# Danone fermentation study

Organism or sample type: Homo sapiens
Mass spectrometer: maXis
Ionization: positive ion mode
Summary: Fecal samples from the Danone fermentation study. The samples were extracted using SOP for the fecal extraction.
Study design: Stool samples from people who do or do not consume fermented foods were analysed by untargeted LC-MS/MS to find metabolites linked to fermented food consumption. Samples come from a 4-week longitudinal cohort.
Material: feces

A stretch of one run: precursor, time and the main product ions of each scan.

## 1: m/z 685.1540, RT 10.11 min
strong (>30%): 117.0902 244.1642 389.2533 505.3165 525.3531 667.4681 667.7917 679.4518 683.4345 685.1560

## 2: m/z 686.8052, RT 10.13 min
strong (>30%): 686.8034
medium (5-30%): 117.0909 175.1316 186.1237 267.1732 380.2497 667.4542 667.7944 684.4680 685.1424

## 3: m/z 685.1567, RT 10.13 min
strong (>30%): 87.0429 117.0915 186.1241 215.1442 247.8268 266.8421 306.2017 679.4604 683.4456 685.1553

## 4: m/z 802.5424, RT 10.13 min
strong (>30%): 802.5428
medium (5-30%): 87.0460 313.2044 389.2536 437.2833 783.5460 783.8754 800.5532 800.6033 800.8870

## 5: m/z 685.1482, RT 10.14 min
strong (>30%): 87.0434 99.0809 117.0911 186.1224 267.1800 305.8739 389.2459 505.3355 621.4194 685.1446

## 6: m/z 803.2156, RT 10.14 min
strong (>30%): 800.8870 803.2231
medium (5-30%): 87.0411 200.1180 203.1275 783.5377 783.8735 800.5466 801.2283 801.5667

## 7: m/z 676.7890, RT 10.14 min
strong (>30%): 337.1047 365.1357
medium (5-30%): 338.1068 366.1364 676.7841
weak (<5%): 175.1328 233.1802 248.1627 272.1844 380.2472

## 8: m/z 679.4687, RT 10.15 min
strong (>30%): 337.1051 365.1361
medium (5-30%): 117.0917 338.1046 366.1404 676.7847 677.1188 677.4054 677.4573 677.7926

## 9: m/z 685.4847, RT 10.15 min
strong (>30%): 81.0314 87.0442 117.0903 175.1329 186.1249 247.8288 273.1865 505.3373 679.4562 685.4902

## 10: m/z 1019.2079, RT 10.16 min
strong (>30%): 1017.6973 1019.2112
medium (5-30%): 87.0437 1015.2105 1015.7191 1016.2213 1016.7170 1017.2250
weak (<5%): 853.5895 990.1928

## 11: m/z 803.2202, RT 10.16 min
strong (>30%): 803.2188
medium (5-30%): 87.0439 679.4532 737.4996 783.8768 799.5616 800.5495 800.8845 801.2219 801.5628

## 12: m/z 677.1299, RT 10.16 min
strong (>30%): 337.1052 365.1349
medium (5-30%): 117.0909 338.1044 366.1381 675.4355 675.4748 677.1209
weak (<5%): 247.8338 409.2681

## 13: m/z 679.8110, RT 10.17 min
strong (>30%): 337.1047 365.1352
medium (5-30%): 117.0913 338.1049 366.1394 676.7885 677.1225 677.4155 677.4491 677.7829

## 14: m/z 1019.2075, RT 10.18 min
strong (>30%): 1017.6855 1019.2084
medium (5-30%): 1015.2159 1015.7127 1016.2242 1016.7284 1017.2303
weak (<5%): 87.0453 737.4935 994.6823

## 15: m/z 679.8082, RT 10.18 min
strong (>30%): 337.1050 365.1367
medium (5-30%): 117.0885 338.1100 366.1391 676.7910 677.1216 677.4086 677.4453
weak (<5%): 677.7893

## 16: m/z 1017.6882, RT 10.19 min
strong (>30%): 1017.6888
medium (5-30%): 87.0442 203.1292 563.3729 621.4279 679.4611 969.6718 994.6798 1015.2187 1015.7119

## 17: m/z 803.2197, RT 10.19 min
strong (>30%): 803.2213
medium (5-30%): 87.0447 203.1272 496.3250 583.8909 799.9092 800.5569 800.8883 801.2263 801.5692

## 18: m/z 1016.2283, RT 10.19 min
strong (>30%): 1016.2233
medium (5-30%): 101.0963 117.0945 679.4586 737.5046 795.5299 969.6910 994.6722 1013.7393 1014.2568

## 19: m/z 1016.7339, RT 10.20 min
strong (>30%): 87.0429 1015.2031 1016.7344
medium (5-30%): 117.0922 621.4182 679.4550 737.4915 994.6749 995.1808 1013.7584

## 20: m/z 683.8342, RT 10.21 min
strong (>30%): 87.0439 117.0921 286.8613 325.2197 447.2954 467.3137 505.3336 563.3788 621.4165 679.4611

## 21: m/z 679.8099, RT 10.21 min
strong (>30%): 337.1035 365.1366
medium (5-30%): 117.0903 175.1331 247.8319 338.1078 366.1392 676.7875 677.1216 677.4389

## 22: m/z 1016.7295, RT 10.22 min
strong (>30%): 1015.2085 1016.7303
medium (5-30%): 87.0435 563.3771 621.4221 679.4631 795.5445 911.6246 994.6772 995.1917

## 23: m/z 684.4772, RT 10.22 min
strong (>30%): 87.0435 99.0795 117.0895 267.1786 325.2196 389.2539 438.2870 505.3334 563.3743 679.4697

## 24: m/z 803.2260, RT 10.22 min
strong (>30%): 803.2235
medium (5-30%): 87.0457 583.8968 783.5342 800.0454 800.5518 800.8868 801.2275 801.5684
weak (<5%): 642.4396

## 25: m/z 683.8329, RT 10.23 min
strong (>30%): 99.0804 117.0909 267.1737 305.8714 389.2529 438.2857 447.2935 505.3334 621.4232 679.4666

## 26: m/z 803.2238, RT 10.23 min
strong (>30%): 803.2253
medium (5-30%): 87.0445 117.0906 175.1317 186.1272 800.5558 800.8906 801.2315 801.5676
weak (<5%): 505.3257

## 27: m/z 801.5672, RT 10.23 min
strong (>30%): 87.0445 117.0911 175.1339 342.2162 525.8580 738.5134 795.5480 799.5682 799.9077 801.5739

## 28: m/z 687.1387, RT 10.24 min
strong (>30%): 685.4369 687.1391
weak (<5%): 87.0447 117.0904 186.1246 267.1768 325.2201 447.2959 679.4642 685.1543

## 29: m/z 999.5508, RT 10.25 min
strong (>30%): 337.1047
medium (5-30%): 338.1070 685.4388 686.4437
weak (<5%): 339.1112

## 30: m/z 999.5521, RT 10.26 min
strong (>30%): 337.1042
medium (5-30%): 338.1091 685.4359 686.4379
weak (<5%): 339.1104 687.4523 999.5550

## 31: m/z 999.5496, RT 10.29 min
strong (>30%): 337.1044
medium (5-30%): 338.1072 685.4363 686.4449

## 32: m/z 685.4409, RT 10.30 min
strong (>30%): 685.4364
medium (5-30%): 679.4644
weak (<5%): 117.0899 186.1251 247.8306 267.1784 325.2185 438.2894 563.3752 621.4179

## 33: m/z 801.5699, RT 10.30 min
strong (>30%): 87.0440 99.0795 233.1758 389.2582 409.7706 447.3004 496.3286 686.8049 737.4969 801.5707

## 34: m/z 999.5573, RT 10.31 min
strong (>30%): 337.1051
medium (5-30%): 338.1081 685.4402 686.4407
weak (<5%): 339.1104 687.4462

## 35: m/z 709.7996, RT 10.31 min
strong (>30%): 365.1355 686.8005 687.1395 687.4733
medium (5-30%): 366.1390 687.8118 706.1479 706.4739 706.8096 707.1415

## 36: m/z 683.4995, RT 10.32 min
strong (>30%): 99.0803 117.0909 247.8304 267.1773 438.2873 447.2931 563.3777 621.4176 663.4579 679.4632

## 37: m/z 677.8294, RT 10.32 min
strong (>30%): 337.1053 365.1374
medium (5-30%): 99.0798 267.1776 366.1426 409.2689 447.2995 495.2677 551.3267 663.4547

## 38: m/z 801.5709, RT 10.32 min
strong (>30%): 496.3336 799.5898 801.5702
medium (5-30%): 389.2513 505.3351 563.3833 737.5041 795.5526 799.5232 799.9102

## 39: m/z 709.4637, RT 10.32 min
strong (>30%): 365.1375 366.1415 686.8046 687.1397 687.4740 706.1474 706.4900
medium (5-30%): 687.8157 705.8163 706.8236

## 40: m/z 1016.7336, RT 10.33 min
strong (>30%): 1016.7332
medium (5-30%): 563.3773 621.4218 679.4633 680.4616 737.5056 795.5513 853.5912 911.6259 1015.2079

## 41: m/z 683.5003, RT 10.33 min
strong (>30%): 99.0798 117.0911 389.2544 438.2912 447.2940 467.3095 505.3330 563.3776 621.4208 679.4611

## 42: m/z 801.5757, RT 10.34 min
strong (>30%): 505.3383 795.5475 801.5706
medium (5-30%): 87.0444 117.0890 175.1323 233.1756 409.2721 679.4564 737.5048

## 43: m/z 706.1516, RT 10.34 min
strong (>30%): 365.1360 686.8021 687.1409 706.1506
medium (5-30%): 366.1371 686.4564 687.4742 687.8144 704.4649 704.5043

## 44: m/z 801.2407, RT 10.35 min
strong (>30%): 795.5499 801.2361
medium (5-30%): 87.0434 99.0785 305.8702 344.9018 525.3550 612.4101 737.5051 796.5527

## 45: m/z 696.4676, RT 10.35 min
strong (>30%): 87.0446 692.8002 696.4615
medium (5-30%): 99.0799 158.9603 296.1912 486.3178 503.3123 693.1394 693.4642

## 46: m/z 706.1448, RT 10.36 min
strong (>30%): 365.1357 686.8002 687.1345 706.1462
medium (5-30%): 87.0420 366.1433 687.4688 687.7920 704.1458 704.4784

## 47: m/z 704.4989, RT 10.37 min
strong (>30%): 365.1349 704.4988
medium (5-30%): 175.1299 366.1350 619.4055 686.8011 687.1373 687.4764 701.4448 702.5061

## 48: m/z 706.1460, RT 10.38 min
strong (>30%): 365.1353 706.1473
medium (5-30%): 200.1210 366.1380 686.8073 687.1347 687.4766 703.8170 704.4797
weak (<5%): 87.0453

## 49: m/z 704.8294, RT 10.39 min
strong (>30%): 365.1364
medium (5-30%): 87.0423 115.0755 117.0919 233.1795 366.1415 438.2820 686.8005 687.1408 704.8314

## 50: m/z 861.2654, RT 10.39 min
strong (>30%): 861.2640
medium (5-30%): 467.3039 679.4609 802.8963 803.2240 803.5624 803.8862 858.5930 859.2834 859.6172

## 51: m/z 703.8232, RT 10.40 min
strong (>30%): 365.1352
medium (5-30%): 81.0299 87.0440 117.0924 247.8265 366.1493 561.3605 679.4612 699.9793 703.8251

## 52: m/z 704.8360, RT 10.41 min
strong (>30%): 365.1353
medium (5-30%): 87.0435 117.0872 366.1399 389.2530 679.4612 686.8011 687.1416 702.4986 704.8342

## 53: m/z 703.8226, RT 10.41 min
strong (>30%): 365.1365 703.8213
medium (5-30%): 81.0306 87.0422 117.0909 233.1740 366.1438 563.3792 621.4144 686.8019

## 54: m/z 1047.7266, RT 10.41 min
strong (>30%): 1047.7214
medium (5-30%): 1018.7023 1019.2082 1023.7004 1024.7018 1044.2448 1044.7228 1045.2377 1045.7520
weak (<5%): 1019.7118

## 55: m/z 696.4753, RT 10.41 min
strong (>30%): 696.4670
medium (5-30%): 101.0947 117.0909 295.8536 305.8694 389.2492 496.3339 692.8024 693.4191 694.4781

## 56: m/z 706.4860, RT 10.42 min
strong (>30%): 365.1364 706.4848
medium (5-30%): 366.1414 686.8016 687.4773 703.8141 704.1566 704.5005 704.8357
weak (<5%): 87.0449

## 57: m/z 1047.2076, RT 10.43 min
strong (>30%): 1047.2119
medium (5-30%): 233.1773 1019.7269 1044.2322 1044.7281 1045.2423
weak (<5%): 87.0465 737.5096 1024.1971 1043.2382

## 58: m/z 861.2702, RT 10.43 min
strong (>30%): 861.2643
medium (5-30%): 389.2531 559.5193 583.3927 802.8911 803.5424 803.5868 859.2698 859.6162
weak (<5%): 803.2262

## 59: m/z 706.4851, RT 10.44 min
strong (>30%): 706.4854
medium (5-30%): 87.0445 365.1349 703.8270 704.1564 704.4805 704.8351
weak (<5%): 99.0820 687.1404 687.4708

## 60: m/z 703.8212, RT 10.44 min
strong (>30%): 87.0434 267.1789 305.8724 365.1364 438.2935 703.8181
medium (5-30%): 99.0813 117.0895 273.1890 389.2532
